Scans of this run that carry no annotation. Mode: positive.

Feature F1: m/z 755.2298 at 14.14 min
150.1281   82%
151.1304   36%
172.1140   40%
173.0744   20%
189.1362   20%
195.7977   13%
217.1044   17%
236.0768   12%
326.0296   13%
383.1458   31%
385.1442   13%
551.1245   19%
552.1370   13%
566.7811   12%
688.6245   18%
689.6145   14%
694.3696   14%
710.3913   29%
711.3771   100%
712.3809   41%
713.3850   30%
714.3835   20%
751.5956   28%
752.5997   26%
753.4221   12%
753.5662   48%
753.6255   17%
755.2275   74%

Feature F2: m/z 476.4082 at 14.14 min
95.0902   11%
121.0997   13%
135.0058   10%
149.1322   10%
156.1343   11%
167.9945   11%
201.1753   12%
238.0348   12%
252.0020   12%
256.0558   11%
270.9779   15%
282.2868   13%
295.1873   12%
310.3100   46%
341.0249   12%
341.3337   10%
348.2849   15%
393.9681   15%
432.3473   10%
433.3522   12%
434.3472   19%
451.4062   10%
473.0942   10%
473.3973   10%
474.1076   11%
474.3358   11%
474.4081   28%
476.4067   100%

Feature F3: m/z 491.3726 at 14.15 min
148.1156   3%
159.1176   3%
166.9797   3%
167.9921   11%
168.9942   5%
178.0724   4%
205.0782   4%
216.9356   3%
218.1215   4%
226.9534   3%
242.2783   4%
269.9654   3%
270.2729   4%
270.3195   7%
285.9230   3%
447.3615   4%
448.3683   5%
449.3492   3%
454.3158   3%
464.3949   3%
465.4186   3%
475.2698   3%
475.3869   3%
476.2899   3%
488.4225   4%
489.3571   3%
489.4330   12%
491.3690   100%

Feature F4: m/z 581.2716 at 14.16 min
116.0522   14%
135.1029   8%
150.1269   39%
156.1358   8%
171.9722   7%
172.1140   29%
193.0781   7%
196.1069   8%
205.0469   10%
270.1144   9%
270.9801   7%
282.2729   7%
289.1425   7%
299.2393   7%
315.2675   8%
358.1633   9%
452.3353   8%
538.4160   8%
539.4183   16%
542.2592   9%
549.3534   7%
578.4716   11%
578.5546   11%
579.4028   12%
579.4492   9%
579.5220   7%
579.5632   10%
581.2667   100%

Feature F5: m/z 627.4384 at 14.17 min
135.1113   13%
147.1025   12%
148.0309   14%
150.1272   100%
151.1292   29%
164.1450   13%
171.1198   13%
194.0056   12%
223.9652   12%
309.1793   19%
311.2906   14%
324.1995   18%
327.2273   13%
337.1769   13%
339.1835   22%
340.2059   16%
343.2558   13%
344.2299   18%
359.2129   17%
369.9647   12%
560.2898   13%
586.2867   16%
589.4108   12%
624.5489   19%
624.6376   38%
625.4201   42%
625.5286   25%
627.4370   66%

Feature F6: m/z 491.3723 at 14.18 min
167.9951   39%
185.9904   10%
189.0810   9%
209.1195   11%
218.0159   9%
219.1693   9%
242.2484   9%
242.2847   24%
268.3070   10%
270.3134   11%
270.9803   10%
271.1015   9%
287.1833   13%
310.3077   10%
324.3308   16%
354.9847   12%
362.1555   13%
445.3425   13%
447.3670   12%
450.3881   9%
462.3731   12%
463.4051   9%
488.3270   10%
488.3710   10%
488.4206   16%
489.2598   13%
489.4222   38%
491.3706   100%

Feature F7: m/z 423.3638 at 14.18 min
95.0864   15%
107.0848   20%
123.1157   21%
127.0561   18%
149.1323   28%
153.0709   19%
159.1127   26%
163.1146   15%
169.0009   18%
206.1657   18%
217.0971   16%
226.9476   34%
241.1909   31%
242.1952   15%
267.2144   16%
299.2464   16%
301.2431   19%
349.2960   24%
367.3041   21%
386.2993   16%
394.3557   16%
398.2542   15%
405.3461   33%
407.3649   15%
421.2304   29%
421.2796   15%
421.3434   82%
423.3600   100%

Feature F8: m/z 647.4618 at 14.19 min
93.0673   32%
121.1043   22%
123.0348   21%
136.0880   19%
150.1280   94%
200.1155   19%
204.0935   20%
217.1102   18%
250.1039   19%
270.0507   19%
281.1546   19%
282.3138   19%
358.1992   19%
359.2177   100%
361.2289   39%
408.1728   21%
441.2570   21%
571.3678   21%
608.4931   25%
627.4171   24%
630.6155   25%
644.4276   22%
644.5081   55%
644.6198   35%
644.9378   23%
645.4553   99%
645.5240   44%
645.5940   30%

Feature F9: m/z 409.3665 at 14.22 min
111.1134   3%
119.0870   3%
131.0853   2%
135.0003   3%
175.1475   3%
184.0717   3%
189.1606   3%
203.2104   2%
211.1420   3%
221.1760   3%
232.9017   3%
237.1457   3%
243.2155   3%
250.1766   3%
270.2734   3%
270.9773   3%
271.2460   3%
285.2663   4%
301.1743   3%
322.2536   3%
340.3093   3%
341.0072   3%
365.3129   3%
366.3225   5%
381.2975   3%
407.3567   7%
407.3694   9%
409.3655   100%

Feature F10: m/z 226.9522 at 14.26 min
111.1175   36%
158.9635   100%
167.1445   32%
170.1450   48%
184.2098   36%
185.1094   48%
208.1766   51%
210.1136   33%
212.1378   25%
213.1448   26%
225.2150   41%

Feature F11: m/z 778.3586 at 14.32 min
135.1098   14%
150.1254   92%
175.0551   17%
195.1159   15%
210.0944   23%
217.1039   23%
268.0780   23%
342.1847   57%
343.1907   17%
354.1833   17%
386.1559   67%
387.1672   17%
417.2447   21%
418.1316   80%
419.1312   38%
446.2495   15%
446.3252   14%
489.2988   14%
655.5336   14%
726.5399   15%
734.5742   21%
735.6078   25%
736.5996   16%
737.5706   15%
775.5703   39%
775.6257   25%
776.5714   21%
778.3518   100%

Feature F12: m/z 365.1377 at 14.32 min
129.9890   10%
158.9643   40%
158.9946   9%
160.0377   11%
184.0879   13%
184.8845   11%
210.0556   10%
226.9501   33%
230.0338   13%
232.0576   16%
284.2964   14%
289.9686   10%
296.9953   10%
310.1644   8%
327.2344   10%
348.3256   13%
363.1745   17%
365.1357   100%

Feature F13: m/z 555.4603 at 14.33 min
95.0825   3%
131.1603   4%
136.1125   4%
150.1270   9%
158.1075   4%
168.0126   3%
198.9908   3%
204.0848   3%
216.9210   4%
314.9991   4%
315.3065   3%
342.3051   4%
354.8825   6%
372.2267   4%
402.3375   4%
501.3955   3%
513.4158   7%
515.4389   4%
517.3810   3%
523.4119   3%
539.3796   3%
552.4398   4%
552.5487   6%
553.3994   9%
553.4487   11%
553.5563   4%
553.6132   6%
555.4600   100%

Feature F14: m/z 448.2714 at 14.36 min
109.0981   8%
139.9928   7%
142.9493   8%
150.1281   7%
165.9846   10%
166.9850   10%
167.9637   7%
167.9933   100%
168.9970   12%
169.9861   15%
203.9429   10%
204.0907   6%
228.1786   8%
240.0536   10%
243.9421   7%
265.2581   8%
308.1982   6%
319.9959   7%
339.2342   7%
376.2967   7%
380.9902   6%
390.2917   7%
445.3423   24%
445.4518   7%
446.2598   7%
446.3750   17%
446.4352   7%
448.2724   94%

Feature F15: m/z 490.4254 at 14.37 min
96.0807   19%
134.9967   16%
136.0160   16%
136.1182   22%
150.9730   16%
167.9946   29%
172.1173   20%
201.1699   21%
224.1531   20%
242.2836   16%
248.0405   18%
341.4187   16%
390.3152   15%
447.3560   47%
448.0851   15%
448.3688   17%
449.3610   20%
449.3922   17%
451.2642   23%
453.3327   18%
467.3895   15%
474.2989   16%
474.4181   15%
487.4038   22%
488.3285   24%
488.4207   43%
488.5001   17%
490.4300   100%

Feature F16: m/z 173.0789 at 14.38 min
107.0827   7%
115.0452   7%
134.0974   10%
144.0840   5%
148.1084   7%
158.0800   11%
159.0906   8%
160.1008   10%
171.0964   8%
173.0784   100%

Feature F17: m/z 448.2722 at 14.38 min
124.0213   4%
135.0026   6%
135.0197   8%
142.9397   5%
150.1328   6%
158.9570   5%
167.9933   67%
169.0383   5%
169.9968   7%
175.1420   5%
177.0408   7%
187.1538   5%
204.0840   8%
244.9874   5%
360.2867   6%
381.2891   8%
382.3040   6%
404.3097   5%
405.0183   6%
406.4093   6%
425.3371   5%
430.2478   6%
432.3309   5%
445.3437   12%
446.2831   7%
446.3610   8%
446.5147   6%
448.2701   100%

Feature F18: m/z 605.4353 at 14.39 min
136.1091   23%
150.1287   100%
151.1296   28%
188.1079   15%
190.0852   27%
257.2271   16%
261.1034   16%
278.2787   21%
279.1187   54%
282.2701   14%
283.2633   24%
303.1076   14%
336.9285   22%
374.1957   42%
376.1841   15%
409.3474   14%
517.3404   28%
518.3416   24%
561.3739   17%
563.3127   23%
566.3276   19%
602.4668   19%
602.5069   20%
602.5619   39%
603.3898   20%
603.4883   84%
603.5341   36%
605.4365   61%

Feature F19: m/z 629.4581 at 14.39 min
109.1001   5%
135.0012   4%
136.1134   4%
149.1298   3%
150.1274   100%
151.1343   6%
164.1475   3%
274.1310   3%
318.2287   3%
324.2036   5%
341.2010   5%
346.2646   3%
359.2162   6%
360.1847   3%
376.3195   3%
511.4859   3%
570.3926   3%
571.5197   3%
572.4431   3%
587.5062   4%
609.5620   3%
626.4099   4%
626.4747   3%
626.5532   4%
626.6715   3%
627.4387   13%
627.5230   5%
629.4541   17%

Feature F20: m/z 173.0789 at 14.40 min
142.0844   8%
144.2561   3%
159.0942   7%
173.0786   100%

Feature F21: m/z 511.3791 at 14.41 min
109.1001   12%
135.1215   12%
204.0905   12%
223.1974   12%
241.1833   12%
254.2550   15%
265.9552   11%
283.2674   20%
379.2206   13%
441.3362   14%
442.2230   12%
445.3549   13%
467.3172   28%
467.4235   13%
470.1884   16%
471.3667   40%
472.1166   16%
473.3680   22%
480.5211   13%
508.4871   32%
508.5536   20%
508.5926   21%
509.3322   16%
509.3843   20%
509.4951   12%
509.5461   12%
509.5822   18%
511.3799   100%

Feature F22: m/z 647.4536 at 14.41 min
133.0520   29%
136.1150   21%
150.1275   100%
151.1307   42%
190.1689   21%
278.0928   18%
283.2626   33%
304.1163   19%
315.1652   21%
321.1258   40%
339.2466   20%
359.2200   88%
361.2296   18%
378.1534   22%
416.2469   27%
417.2369   22%
474.3116   19%
559.3592   43%
605.3630   18%
607.4088   19%
609.4307   21%
632.6359   18%
644.5303   39%
644.6050   68%
645.4559   77%
645.5011   34%
645.6052   20%
647.4523   60%

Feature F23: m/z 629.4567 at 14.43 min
116.0577   5%
130.1570   5%
135.0058   5%
150.1270   100%
151.1320   9%
172.1138   7%
177.0117   5%
183.0964   9%
269.1519   5%
297.1739   5%
298.1490   5%
301.2567   5%
307.2134   5%
324.1993   10%
325.2116   5%
340.2050   9%
341.2011   10%
341.2254   6%
346.2415   5%
417.2734   5%
501.3509   6%
585.3619   7%
626.4837   5%
626.5375   7%
627.4421   38%
627.5472   7%
627.6689   7%
629.4571   34%

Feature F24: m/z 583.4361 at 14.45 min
134.0939   12%
136.1113   14%
138.0123   9%
150.1277   100%
151.0584   7%
151.1312   32%
161.1121   8%
167.9971   8%
177.0938   7%
250.9417   8%
483.3442   7%
492.5445   7%
496.3636   9%
498.3731   7%
499.3610   7%
536.5803   8%
537.5936   10%
541.2855   7%
542.4113   8%
555.3685   7%
555.4295   7%
579.4065   8%
580.4843   11%
580.5823   10%
581.4324   18%
581.4839   17%
581.5629   12%
583.4368   70%

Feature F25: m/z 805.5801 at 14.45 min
116.0518   11%
136.1157   11%
150.1273   55%
151.1269   12%
158.9637   16%
169.9970   13%
172.1140   14%
173.0790   18%
184.0710   21%
185.0849   11%
217.1059   23%
226.9504   19%
309.1314   13%
339.2884   14%
433.0015   11%
523.3273   31%
621.4808   13%
672.6062   14%
741.6263   10%
750.5657   10%
760.5643   10%
766.5751   14%
801.6631   20%
802.2859   10%
802.5649   19%
802.6611   11%
802.7162   13%
805.5751   100%

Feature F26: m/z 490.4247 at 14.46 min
116.0528   9%
133.1002   10%
162.9919   12%
167.9919   9%
170.0930   13%
177.0493   37%
195.0621   11%
216.9203   10%
226.9506   9%
242.2782   9%
270.9801   16%
284.9480   12%
354.8938   10%
420.2832   12%
420.8831   10%
421.8023   11%
446.3655   9%
447.3544   22%
448.3549   17%
450.3761   12%
451.2749   9%
451.3809   12%
471.3557   9%
471.4119   12%
473.3534   9%
479.3395   12%
488.4185   24%
490.4211   100%

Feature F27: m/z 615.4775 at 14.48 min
122.0984   5%
135.1030   5%
136.1156   5%
137.1160   5%
150.1273   100%
151.1311   6%
164.1465   6%
189.1384   5%
196.1153   5%
217.1028   6%
310.3084   5%
312.3283   11%
313.3307   13%
332.2253   6%
347.3423   5%
461.3550   5%
568.4457   5%
573.4330   5%
575.4295   6%
576.4165   7%
612.3857   7%
612.4393   8%
612.5076   5%
613.3971   7%
613.4554   67%
613.5326   6%
613.5812   5%
615.4766   34%

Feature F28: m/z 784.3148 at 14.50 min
100.0776   13%
124.1144   12%
150.1276   89%
156.1378   29%
184.0725   100%
226.9492   16%
359.2186   18%
391.1608   12%
394.2153   17%
423.1624   20%
425.1518   12%
442.0627   14%
452.1975   12%
485.3241   42%
486.3346   15%
518.2916   14%
583.2022   13%
597.1915   13%
638.4946   15%
695.5631   12%
743.5096   18%
780.5674   14%
780.6352   12%
781.5714   37%
781.6730   12%
782.4733   12%
782.5686   55%
784.3118   25%

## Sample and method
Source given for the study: mixed oral bacterial isolates
Acquired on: maXis
Material: biofilm extract
Data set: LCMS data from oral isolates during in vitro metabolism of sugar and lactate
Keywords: oral bacteria
MassIVE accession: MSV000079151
